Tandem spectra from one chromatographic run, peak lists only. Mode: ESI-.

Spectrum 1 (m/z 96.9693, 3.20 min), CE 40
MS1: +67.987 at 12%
# TRACE, ≤ 5 %
79.9570
# MINOR, 5–20 %
96.9692
# DOMINANT, > 50 %
78.9585

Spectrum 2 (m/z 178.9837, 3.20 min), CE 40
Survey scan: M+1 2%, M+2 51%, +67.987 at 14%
# TRACE, ≤ 5 %
71.0132	89.0241	122.9590	150.9547
# MINOR, 5–20 %
59.0132	90.9977	96.9888	134.9680	134.9881
# MAJOR, 20–50 %
60.9924
# DOMINANT, > 50 %
88.9876

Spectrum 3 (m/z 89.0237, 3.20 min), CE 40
# DOMINANT, > 50 %
60.9924

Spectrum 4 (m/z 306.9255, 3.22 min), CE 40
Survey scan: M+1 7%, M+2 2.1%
# TRACE, ≤ 5 %
106.9661
# MINOR, 5–20 %
216.9309
# MAJOR, 20–50 %
90.9710
# DOMINANT, > 50 %
144.9456

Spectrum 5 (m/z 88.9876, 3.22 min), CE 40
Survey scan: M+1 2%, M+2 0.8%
# DOMINANT, > 50 %
60.9924	88.9876

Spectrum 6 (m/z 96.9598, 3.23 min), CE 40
# TRACE, ≤ 5 %
79.9570
# DOMINANT, > 50 %
78.9585	96.9599

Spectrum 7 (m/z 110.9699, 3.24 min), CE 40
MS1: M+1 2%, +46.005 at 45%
# MAJOR, 20–50 %
61.9924	66.6860	99.2899	107.6837
# DOMINANT, > 50 %
78.9585	110.9704

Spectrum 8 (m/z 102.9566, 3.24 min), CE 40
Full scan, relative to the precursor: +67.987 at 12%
# TRACE, ≤ 5 %
55.0737	55.9992	57.0340	76.9209	79.0354
# MINOR, 5–20 %
73.0291
# DOMINANT, > 50 %
59.0132

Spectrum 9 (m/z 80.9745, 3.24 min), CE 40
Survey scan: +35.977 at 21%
# DOMINANT, > 50 %
52.8497	56.6661	56.9226	69.5515	71.5859	75.4623

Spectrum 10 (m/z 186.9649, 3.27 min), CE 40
# TRACE, ≤ 5 %
87.9352	103.9203	116.9208
# MAJOR, 20–50 %
60.9923
# DOMINANT, > 50 %
88.9878

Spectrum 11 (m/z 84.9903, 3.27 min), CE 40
# DOMINANT, > 50 %
57.9927

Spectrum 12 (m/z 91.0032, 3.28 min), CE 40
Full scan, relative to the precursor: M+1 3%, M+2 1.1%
# MAJOR, 20–50 %
61.9959	72.9926
# DOMINANT, > 50 %
60.9924	62.9968

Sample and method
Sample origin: Canis lupus familiaris
Acquired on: Thermo Q Exactive Orbitrap
Study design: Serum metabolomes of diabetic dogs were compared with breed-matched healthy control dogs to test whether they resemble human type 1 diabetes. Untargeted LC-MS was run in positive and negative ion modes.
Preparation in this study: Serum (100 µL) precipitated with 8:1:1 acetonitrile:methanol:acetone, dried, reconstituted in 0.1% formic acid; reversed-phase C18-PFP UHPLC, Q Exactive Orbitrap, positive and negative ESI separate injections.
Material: serum
Run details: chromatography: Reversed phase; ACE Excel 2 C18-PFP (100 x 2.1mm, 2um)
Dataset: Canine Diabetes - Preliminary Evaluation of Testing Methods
